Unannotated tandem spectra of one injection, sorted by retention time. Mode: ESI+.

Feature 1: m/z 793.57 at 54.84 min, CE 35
vs (> 70 %) | 614.36
m (10–30 %) | 301.52 / 363.31 / 405.72 / 477.02 / 491.45 / 502.53 / 532.67 / 553.74 / 596.34 / 613.35 / 733.62 / 747.14
w (≤ 10 %) | 417.80 / 433.55 / 435.33 / 471.46 / 515.29 / 526.49 / 578.74 / 586.49 / 607.33 / 611.54 / 705.33 / 717.07 / 749.46 / 757.11 / 776.43

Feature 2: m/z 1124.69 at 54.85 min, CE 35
vs (> 70 %) | 1066.63
s (30–70 %) | 1106.58
m (10–30 %) | 1065.99
w (≤ 10 %) | 864.51 / 995.57 / 1038.58 / 1062.64 / 1067.67 / 1096.52

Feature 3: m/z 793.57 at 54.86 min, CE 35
vs (> 70 %) | 614.46
s (30–70 %) | 596.52 / 719.12
m (10–30 %) | 432.29 / 478.30 / 481.49 / 518.79 / 522.05 / 539.38 / 540.30 / 584.32 / 586.38 / 654.06 / 681.74 / 747.09 / 751.02 / 775.67
w (≤ 10 %) | 300.98 / 312.79 / 333.10 / 504.41 / 550.56 / 558.59 / 560.61 / 568.39 / 652.10 / 698.45 / 743.40

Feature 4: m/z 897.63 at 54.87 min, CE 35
vs (> 70 %) | 575.32
s (30–70 %) | 597.60 / 699.50 / 784.60 / 785.45 / 810.97 / 837.50
m (10–30 %) | 319.46 / 547.21 / 583.55 / 641.31 / 683.25 / 709.77 / 713.32 / 761.48 / 767.54 / 783.67 / 812.57 / 829.08 / 870.11 / 879.48
w (≤ 10 %) | 378.19 / 539.37 / 645.39 / 671.12 / 839.76

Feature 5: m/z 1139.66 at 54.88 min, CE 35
vs (> 70 %) | 1081.58
s (30–70 %) | 1121.58
w (≤ 10 %) | 1010.60 / 1053.62 / 1111.64

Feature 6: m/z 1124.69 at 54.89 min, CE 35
vs (> 70 %) | 1066.54
m (10–30 %) | 1106.60
w (≤ 10 %) | 864.53 / 995.61 / 1038.67 / 1067.53 / 1096.59

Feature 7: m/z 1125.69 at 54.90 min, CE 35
vs (> 70 %) | 1067.49
m (10–30 %) | 1107.59
w (≤ 10 %) | 996.64 / 1039.70 / 1068.59 / 1097.58

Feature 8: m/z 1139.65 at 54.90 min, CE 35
vs (> 70 %) | 1081.54
s (30–70 %) | 1121.57
w (≤ 10 %) | 1010.56 / 1053.52 / 1082.36 / 1111.61

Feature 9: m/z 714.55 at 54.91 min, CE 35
vs (> 70 %) | 698.43
s (30–70 %) | 317.32 / 393.21 / 407.46 / 652.91 / 668.41
m (10–30 %) | 307.28 / 359.46 / 553.03 / 664.42 / 696.29
w (≤ 10 %) | 245.12 / 250.77 / 318.15 / 319.39 / 373.38 / 431.16 / 443.40 / 447.33 / 461.21 / 497.25 / 505.96 / 534.65 / 548.47 / 573.45 / 576.07 / 662.63 / 669.30

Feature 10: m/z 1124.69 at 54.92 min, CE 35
vs (> 70 %) | 1066.52
m (10–30 %) | 1106.62
w (≤ 10 %) | 864.48 / 995.56 / 1038.60 / 1096.49

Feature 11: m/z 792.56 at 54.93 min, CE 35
vs (> 70 %) | 553.98 / 613.50
m (10–30 %) | 263.37 / 268.91 / 317.34 / 511.13 / 554.72 / 584.86 / 585.58 / 595.27 / 732.43 / 733.71 / 746.37 / 757.39
w (≤ 10 %) | 230.34 / 323.55 / 339.28 / 342.18 / 434.80 / 438.39 / 461.31 / 470.81 / 480.25 / 514.34 / 521.21 / 569.57 / 724.80 / 739.15

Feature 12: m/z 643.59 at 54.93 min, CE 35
vs (> 70 %) | 625.26
m (10–30 %) | 478.34 / 599.47 / 615.18 / 626.21
w (≤ 10 %) | 192.34 / 194.97 / 337.51 / 355.75 / 380.36 / 430.16 / 431.16 / 432.16 / 435.08 / 479.25 / 496.49 / 498.52 / 514.24 / 528.86 / 567.45 / 580.18 / 593.42 / 597.14 / 607.92 / 610.99 / 613.59 / 617.63 / 634.15

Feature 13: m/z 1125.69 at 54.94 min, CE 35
vs (> 70 %) | 1067.67
s (30–70 %) | 1107.65
m (10–30 %) | 1067.03
w (≤ 10 %) | 865.65 / 996.58 / 1039.67 / 1097.78

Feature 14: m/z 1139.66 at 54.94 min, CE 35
vs (> 70 %) | 1081.59
s (30–70 %) | 1121.60
w (≤ 10 %) | 1010.54 / 1053.60 / 1111.67

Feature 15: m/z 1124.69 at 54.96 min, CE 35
vs (> 70 %) | 1066.58
m (10–30 %) | 1065.75 / 1106.58
w (≤ 10 %) | 864.43 / 995.60 / 1038.57 / 1067.60 / 1096.61 / 1105.72

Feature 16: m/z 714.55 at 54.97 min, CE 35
vs (> 70 %) | 393.29 / 698.39
s (30–70 %) | 317.22 / 549.22 / 668.58 / 696.30
m (10–30 %) | 407.38 / 431.22 / 445.88 / 460.43 / 534.49 / 550.10 / 707.10
w (≤ 10 %) | 229.17 / 265.19 / 274.91 / 277.07 / 289.45 / 290.96 / 305.40 / 335.23 / 443.22 / 470.35 / 497.21 / 498.73 / 593.16 / 655.73 / 705.05

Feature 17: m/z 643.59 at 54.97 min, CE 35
vs (> 70 %) | 625.38
m (10–30 %) | 412.85 / 430.32 / 431.26 / 478.26 / 481.87 / 615.12 / 624.68 / 626.30
w (≤ 10 %) | 195.22 / 249.24 / 305.38 / 340.51 / 371.96 / 393.17 / 399.29 / 426.98 / 466.35 / 467.06 / 475.10 / 479.18 / 492.08 / 533.15 / 594.00 / 599.39 / 607.31 / 611.09 / 633.66

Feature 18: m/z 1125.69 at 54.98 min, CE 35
vs (> 70 %) | 1067.63
s (30–70 %) | 1107.59
m (10–30 %) | 1066.89
w (≤ 10 %) | 865.38 / 900.55 / 996.69 / 1039.63 / 1063.67 / 1097.53

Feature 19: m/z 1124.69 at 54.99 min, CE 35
vs (> 70 %) | 1066.46
m (10–30 %) | 1106.56
w (≤ 10 %) | 995.59 / 1038.58 / 1096.54

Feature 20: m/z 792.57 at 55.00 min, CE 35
vs (> 70 %) | 553.70
s (30–70 %) | 554.48 / 613.39
m (10–30 %) | 732.81
w (≤ 10 %) | 363.36 / 429.28 / 453.21 / 470.16 / 494.98 / 504.64 / 517.42 / 534.57 / 548.18 / 587.57 / 595.40 / 638.42 / 651.63 / 653.93 / 665.27 / 696.74 / 720.99 / 733.72 / 751.21 / 758.29 / 765.45 / 772.63 / 774.38 / 777.21

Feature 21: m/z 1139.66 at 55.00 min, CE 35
vs (> 70 %) | 1081.55
s (30–70 %) | 1121.53
w (≤ 10 %) | 1010.53 / 1053.58 / 1082.56 / 1111.44

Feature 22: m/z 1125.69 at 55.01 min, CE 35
vs (> 70 %) | 1067.65
s (30–70 %) | 1067.04 / 1107.57
w (≤ 10 %) | 865.51 / 995.65 / 996.63 / 1039.59 / 1063.70 / 1065.78 / 1097.65

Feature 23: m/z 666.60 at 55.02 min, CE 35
vs (> 70 %) | 610.22 / 649.33
s (30–70 %) | 321.21 / 501.91 / 560.46 / 588.96 / 609.09 / 614.41 / 621.23
m (10–30 %) | 260.33 / 316.94 / 389.32 / 397.09 / 410.16 / 414.00 / 415.31 / 431.18 / 432.22 / 455.18 / 511.41 / 520.43 / 525.54 / 547.48 / 554.14 / 617.78 / 624.08 / 630.69 / 657.42

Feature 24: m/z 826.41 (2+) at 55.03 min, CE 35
vs (> 70 %) | 752.18
s (30–70 %) | 695.55 / 744.13 / 752.83 / 808.54
m (10–30 %) | 553.38 / 673.48 / 681.31 / 687.12 / 687.98 / 696.37 / 729.89 / 738.11 / 738.87 / 745.05 / 759.84 / 785.33 / 786.24 / 794.13 / 794.78 / 803.81 / 809.39 / 1026.35 / 1180.51 / 1196.50 / 1253.67
w (≤ 10 %) | 751.23 / 1179.53

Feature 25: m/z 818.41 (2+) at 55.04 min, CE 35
vs (> 70 %) | 777.95 / 786.56
s (30–70 %) | 680.01 / 736.49 / 744.57 / 1164.48
m (10–30 %) | 472.15 / 666.03 / 673.67 / 688.08 / 722.43 / 727.78 / 743.70 / 1065.41 / 1165.49 / 1221.41
w (≤ 10 %) | 642.38 / 687.42 / 723.08 / 735.63 / 795.99 / 800.70 / 801.47 / 808.39 / 994.50 / 1181.53 / 1222.58 / 1358.68

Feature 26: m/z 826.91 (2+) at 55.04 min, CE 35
vs (> 70 %) | 752.62 / 808.62
s (30–70 %) | 553.48 / 673.66 / 681.42 / 696.54 / 743.98 / 794.26 / 794.93 / 809.58 / 810.52 / 1196.38
m (10–30 %) | 680.15 / 695.70 / 735.91 / 738.39 / 744.96 / 745.88 / 751.45 / 785.73 / 786.35 / 787.00 / 803.80 / 950.14 / 1022.16 / 1027.35 / 1097.57 / 1374.55

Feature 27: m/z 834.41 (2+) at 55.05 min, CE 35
vs (> 70 %) | 695.63 / 802.48
s (30–70 %) | 681.96 / 752.34 / 793.77
m (10–30 %) | 738.11 / 753.09 / 760.48 / 808.12 / 816.60 / 817.88 / 1195.84 / 1196.55 / 1197.61 / 1253.41
w (≤ 10 %) | 379.35 / 680.30 / 687.96 / 699.09 / 743.38 / 783.55 / 784.81 / 794.54 / 796.82 / 805.31 / 825.65 / 1097.78 / 1254.71

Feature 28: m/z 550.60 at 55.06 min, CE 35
vs (> 70 %) | 405.31 / 541.63
s (30–70 %) | 404.17 / 411.03 / 494.06 / 537.80 / 539.81 / 540.85
m (10–30 %) | 323.97 / 382.12 / 393.12 / 412.37 / 426.48 / 434.14 / 448.82 / 463.30 / 494.82 / 496.13 / 500.57 / 501.37 / 505.11 / 509.36 / 513.59 / 521.65 / 523.26 / 525.81 / 536.27 / 538.94

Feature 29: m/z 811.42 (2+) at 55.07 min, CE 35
vs (> 70 %) | 736.79
s (30–70 %) | 680.47 / 737.56
m (10–30 %) | 666.40 / 679.77 / 722.95 / 788.51 / 1164.64 / 1165.54
w (≤ 10 %) | 308.33 / 439.10 / 456.30 / 555.30 / 667.07 / 681.44 / 728.00 / 793.34 / 794.00 / 801.98 / 994.33 / 995.39 / 1065.38 / 1066.45 / 1067.58 / 1166.55 / 1221.58 / 1222.53 / 1223.61

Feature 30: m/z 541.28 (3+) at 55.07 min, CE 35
vs (> 70 %) | 736.46
m (10–30 %) | 491.32
w (≤ 10 %) | 497.90 / 509.54 / 525.43 / 626.40 / 679.97

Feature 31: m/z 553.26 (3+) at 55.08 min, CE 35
vs (> 70 %) | 690.55
s (30–70 %) | 541.82 / 575.47 / 631.97 / 676.48
m (10–30 %) | 425.92 / 451.42 / 457.06 / 460.56 / 466.36 / 473.78 / 529.36 / 533.34 / 538.34 / 566.56 / 621.79 / 701.46 / 725.13 / 732.97 / 747.00
w (≤ 10 %) | 468.38 / 481.35 / 534.07 / 637.09 / 668.65 / 677.69 / 680.32 / 681.66

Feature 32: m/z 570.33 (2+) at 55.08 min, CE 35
vs (> 70 %) | 541.30
s (30–70 %) | 541.92
m (10–30 %) | 561.50
w (≤ 10 %) | 408.41 / 440.22 / 482.99 / 491.77 / 505.75 / 506.37 / 539.29 / 539.94 / 548.37

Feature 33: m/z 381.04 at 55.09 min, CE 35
vs (> 70 %) | 312.98
s (30–70 %) | 312.00

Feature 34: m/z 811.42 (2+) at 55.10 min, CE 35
vs (> 70 %) | 736.90
s (30–70 %) | 680.23
m (10–30 %) | 680.98 / 723.07 / 788.31 / 1165.51
w (≤ 10 %) | 308.19 / 665.84 / 666.52 / 722.34 / 728.45 / 737.94 / 789.03 / 793.57 / 794.64 / 994.42 / 995.36 / 1065.55 / 1066.49 / 1164.59 / 1166.65 / 1221.63 / 1222.66

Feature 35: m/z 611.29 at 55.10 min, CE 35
vs (> 70 %) | 399.22 / 450.26
s (30–70 %) | 397.25 / 398.23 / 449.21 / 579.29
m (10–30 %) | 195.07 / 196.18 / 367.33 / 437.31 / 438.21 / 448.18
w (≤ 10 %) | 197.18 / 236.29 / 237.29 / 335.19 / 337.40 / 355.11 / 365.28 / 366.27 / 368.48 / 370.33 / 381.98 / 561.12 / 566.16 / 577.15 / 578.45 / 594.29

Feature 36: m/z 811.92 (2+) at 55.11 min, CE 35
vs (> 70 %) | 737.51
s (30–70 %) | 680.94 / 736.83
m (10–30 %) | 666.74 / 680.10 / 723.30 / 788.89 / 1165.46 / 1166.53
w (≤ 10 %) | 308.19 / 666.02 / 667.36 / 722.52 / 724.06 / 728.55 / 793.84 / 794.50 / 995.43 / 996.35 / 1065.56 / 1066.46 / 1067.44 / 1164.55 / 1167.60 / 1221.57 / 1222.55 / 1223.49 / 1360.58

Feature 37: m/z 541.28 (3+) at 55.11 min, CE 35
vs (> 70 %) | 736.49
m (10–30 %) | 491.31
w (≤ 10 %) | 497.62 / 509.71 / 525.60 / 679.74 / 680.40

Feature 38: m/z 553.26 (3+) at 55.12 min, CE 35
vs (> 70 %) | 690.46
s (30–70 %) | 541.99 / 575.45 / 632.01 / 676.51
m (10–30 %) | 425.92 / 451.37 / 456.98 / 481.17 / 528.03 / 529.49 / 533.61 / 538.53 / 541.27 / 583.38 / 621.90 / 630.52 / 668.26 / 681.95 / 701.61 / 732.96 / 746.94
w (≤ 10 %) | 468.09 / 481.93 / 532.32 / 680.25 / 691.45 / 820.98

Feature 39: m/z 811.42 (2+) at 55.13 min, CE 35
vs (> 70 %) | 736.97
s (30–70 %) | 680.11 / 736.24
m (10–30 %) | 666.14 / 680.91 / 722.72 / 788.62 / 793.54 / 1164.52 / 1165.54
w (≤ 10 %) | 308.18 / 456.13 / 666.92 / 671.60 / 723.47 / 728.03 / 737.96 / 787.97 / 794.37 / 801.76 / 994.47 / 995.40 / 1065.42 / 1066.43 / 1166.53 / 1221.56 / 1222.59 / 1223.60

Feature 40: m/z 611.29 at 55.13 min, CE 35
vs (> 70 %) | 399.28 / 450.17
s (30–70 %) | 397.18 / 398.22 / 449.19 / 579.25
m (10–30 %) | 195.15 / 370.24 / 438.21 / 448.32
w (≤ 10 %) | 174.26 / 192.23 / 196.15 / 197.28 / 236.18 / 237.30 / 238.28 / 365.17 / 366.24 / 367.23 / 368.20 / 369.15 / 435.28 / 436.19 / 437.18 / 578.46 / 593.22 / 594.28

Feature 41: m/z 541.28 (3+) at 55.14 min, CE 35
vs (> 70 %) | 736.50
w (≤ 10 %) | 491.30 / 497.66 / 509.68 / 525.83 / 679.73 / 680.46

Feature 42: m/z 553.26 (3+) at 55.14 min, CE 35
vs (> 70 %) | 690.43
s (30–70 %) | 575.43 / 631.96
m (10–30 %) | 425.85 / 451.00 / 456.99 / 480.97 / 489.43 / 504.37 / 527.61 / 532.96 / 533.84 / 538.54 / 541.94 / 632.91 / 676.50 / 681.66 / 691.25 / 701.52 / 732.96 / 747.04
w (≤ 10 %) | 460.50 / 519.44 / 532.04 / 621.75 / 622.61 / 669.37 / 724.25

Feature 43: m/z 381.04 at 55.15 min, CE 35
vs (> 70 %) | 312.96
s (30–70 %) | 311.96

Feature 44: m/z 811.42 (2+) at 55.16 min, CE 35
vs (> 70 %) | 736.75
s (30–70 %) | 680.23 / 737.55
m (10–30 %) | 666.29 / 680.95 / 722.75 / 788.48 / 793.48 / 1165.54
w (≤ 10 %) | 538.21 / 667.22 / 671.59 / 723.49 / 728.07 / 794.40 / 802.30 / 994.49 / 995.46 / 1065.40 / 1066.40 / 1067.47 / 1164.51 / 1166.54 / 1221.60 / 1222.47 / 1223.63

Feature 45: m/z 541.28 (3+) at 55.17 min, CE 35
vs (> 70 %) | 736.49
m (10–30 %) | 491.28
w (≤ 10 %) | 497.75 / 509.64 / 525.64 / 679.84 / 737.38

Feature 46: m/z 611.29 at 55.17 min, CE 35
vs (> 70 %) | 399.22 / 450.13
s (30–70 %) | 397.35 / 398.29 / 449.17 / 579.42
m (10–30 %) | 195.09 / 196.16 / 366.23 / 367.23 / 370.27 / 438.25 / 448.25 / 578.81
w (≤ 10 %) | 174.17 / 197.14 / 225.18 / 236.09 / 237.27 / 238.30 / 365.39 / 368.26 / 369.31 / 436.26 / 437.26 / 566.12 / 593.32 / 594.30

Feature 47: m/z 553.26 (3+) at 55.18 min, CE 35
vs (> 70 %) | 631.96 / 690.27 / 691.00
s (30–70 %) | 538.42 / 542.18 / 575.43 / 621.94 / 676.51
m (10–30 %) | 425.87 / 457.09 / 460.74 / 489.83 / 498.36 / 504.34 / 519.60 / 528.76 / 529.46 / 532.52 / 533.70 / 541.58 / 630.28 / 638.84 / 681.65 / 682.45 / 701.44 / 732.78 / 733.52 / 747.08

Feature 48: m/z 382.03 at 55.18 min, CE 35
vs (> 70 %) | 313.90

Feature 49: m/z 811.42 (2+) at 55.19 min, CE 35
vs (> 70 %) | 736.76
s (30–70 %) | 680.17
m (10–30 %) | 666.18 / 680.92 / 722.70 / 737.44 / 788.50 / 1165.48
w (≤ 10 %) | 308.16 / 439.21 / 666.81 / 723.38 / 728.03 / 793.19 / 793.92 / 802.00 / 994.42 / 995.44 / 1065.46 / 1066.50 / 1067.59 / 1164.49 / 1166.48 / 1221.50 / 1222.50 / 1223.54

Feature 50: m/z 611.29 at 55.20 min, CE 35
vs (> 70 %) | 399.24 / 450.13
s (30–70 %) | 397.24 / 398.26 / 449.15 / 579.26
m (10–30 %) | 195.12 / 366.28 / 367.25 / 438.17 / 448.24 / 578.52
w (≤ 10 %) | 174.24 / 196.15 / 197.20 / 225.24 / 236.16 / 237.11 / 338.26 / 365.23 / 368.15 / 369.36 / 370.29 / 435.14 / 436.33 / 437.20 / 593.25 / 594.25

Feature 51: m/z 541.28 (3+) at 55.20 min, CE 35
vs (> 70 %) | 736.56
m (10–30 %) | 491.22
w (≤ 10 %) | 497.65 / 498.27 / 509.50 / 510.14 / 525.64 / 680.05 / 737.38

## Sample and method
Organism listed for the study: Spinacia oleracea
Acquired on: LTQ-FT (Thermo Fisher Scientific)
Sample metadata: tissue: leaf; organism: Spinacia oleracea; cultivar: Kanaji
Dataset: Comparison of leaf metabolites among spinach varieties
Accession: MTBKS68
